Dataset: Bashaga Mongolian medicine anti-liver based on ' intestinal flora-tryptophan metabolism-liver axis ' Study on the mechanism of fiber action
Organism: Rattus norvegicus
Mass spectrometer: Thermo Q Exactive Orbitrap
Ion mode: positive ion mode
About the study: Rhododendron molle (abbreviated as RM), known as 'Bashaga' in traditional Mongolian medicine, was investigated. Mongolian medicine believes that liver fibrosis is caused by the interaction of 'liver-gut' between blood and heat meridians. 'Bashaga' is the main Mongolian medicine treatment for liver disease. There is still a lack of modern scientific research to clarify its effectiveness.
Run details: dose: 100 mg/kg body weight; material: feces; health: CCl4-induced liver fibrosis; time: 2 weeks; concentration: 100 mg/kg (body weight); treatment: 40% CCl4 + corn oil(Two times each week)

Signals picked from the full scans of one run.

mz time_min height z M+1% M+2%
259.2055 8.73 4.8e5 - - -
233.1899 8.73 4.8e5 - - -
215.1793 8.73 4.7e5 - - -
176.1560 8.73 4.4e5 - - -
192.0654 8.73 3.8e5 - - -
209.0959 8.73 3.5e5 - - -
588.3290 8.73 3.1e5 - - -
548.3374 8.73 2.3e5 - - -
566.3473 8.73 2.1e5 - - -
289.2160 8.73 1.9e5 - - -
152.9949 8.73 1.9e5 - - -
481.3286 8.77 7.7e5 1 36 -
517.3877 8.77 3.3e5 - - -
774.4828 8.77 2.8e5 - - -
454.3376 8.81 7.5e5 - - -
407.3304 8.81 6.8e5 - - -
209.1899 8.81 6.1e5 - - -
369.2785 8.81 5.9e5 - - -
387.2891 8.81 4.5e5 - - -
349.2348 8.81 3.9e5 - - -
508.3759 8.81 3.6e5 1 43 -
446.3989 8.81 1.9e5 - - -
401.3048 8.84 1.7e6 - - -
372.3833 8.84 4.7e5 - - -
351.2892 8.88 1.8e6 - - -
247.1692 8.88 1.4e6 - - -
361.2735 8.88 9.7e5 - - -
319.2243 8.88 5.7e5 - - -
251.1640 8.88 5.4e5 - - -
233.1536 8.88 5.3e5 - - -
399.2715 8.88 4.4e5 - - -
377.3201 8.88 4.4e5 - - -
265.1795 8.88 3.4e5 - - -
485.3082 8.88 3.0e5 - - -
398.2423 8.92 9.3e5 - - -
391.3205 8.92 8.5e5 - - -
410.3116 8.92 8.3e5 - - -
359.2579 8.92 7.8e5 - - -
351.2527 8.92 5.7e5 - - -
386.3496 8.92 3.9e5 - - -
330.3000 8.92 3.9e5 - - -
377.2646 8.92 3.3e5 - - -
568.3214 8.92 3.3e5 - - -
285.2787 8.92 2.8e5 - - -
415.2840 8.92 2.7e5 - - -
382.4405 8.92 2.2e5 - - -
130.1541 8.92 2.2e5 - - -
455.3519 8.95 1.6e6 1 31 -
515.3183 8.95 1.4e6 - - -
313.2733 8.95 1.1e6 - - -
433.3310 8.95 7.6e5 - - -
401.2681 8.95 7.2e5 - - -
422.2426 8.95 7.1e5 - - -
452.3365 8.95 6.8e5 - - -
331.2840 8.95 5.4e5 - - -
345.2805 8.95 4.9e5 - - -
775.4369 8.95 3.6e5 - - -
191.1065 8.95 2.9e5 - - -
438.3442 8.95 2.2e5 - - -
454.3622 8.95 1.9e5 - - -
205.1223 8.95 1.9e5 - - -
689.3997 8.95 1.9e5 - - -
457.3676 8.99 2.5e6 1 37 -
131.5336 8.99 2.4e6 - - -
421.3462 8.99 2.0e6 1 36 -
296.2582 8.99 1.6e6 - - -
363.2891 8.99 1.2e6 1 27 -
286.2738 8.99 8.1e5 - - -
366.2849 8.99 7.7e5 - - -
457.2928 8.99 6.4e5 - - -
499.3396 8.99 5.7e5 - - -
112.5198 8.99 5.2e5 - - -
395.2402 8.99 4.9e5 - - -
323.2578 8.99 4.2e5 - - -
305.2472 8.99 3.9e5 - - -
284.9107 8.99 2.9e5 - - -
151.0754 8.99 2.6e5 - - -
142.9837 8.99 1.9e5 - - -
242.2840 8.99 1.9e5 - - -
124.0871 9.02 1.5e6 - - -
233.1899 9.02 1.1e6 - - -
215.1793 9.02 9.5e5 - - -
490.4252 9.02 8.5e5 - - -
480.3347 9.02 4.1e5 - - -
406.2946 9.02 2.8e5 - - -
371.2577 9.02 2.5e5 - - -
220.1776 9.02 2.2e5 - - -
166.9908 9.02 2.2e5 - - -
117.9598 9.02 2.1e5 - - -
201.2334 9.02 2.1e5 - - -
190.0498 9.06 1.9e6 - - -
121.0286 9.06 8.9e5 - - -
212.1432 9.06 6.3e5 - - -
357.2994 9.06 6.3e5 - - -
301.1408 9.06 6.1e5 - - -
339.2890 9.06 4.8e5 - - -
297.2422 9.10 2.6e6 1 20 -
344.2793 9.10 1.9e6 - - -
432.3142 9.10 1.1e6 - - -
486.3675 9.10 3.3e5 - - -
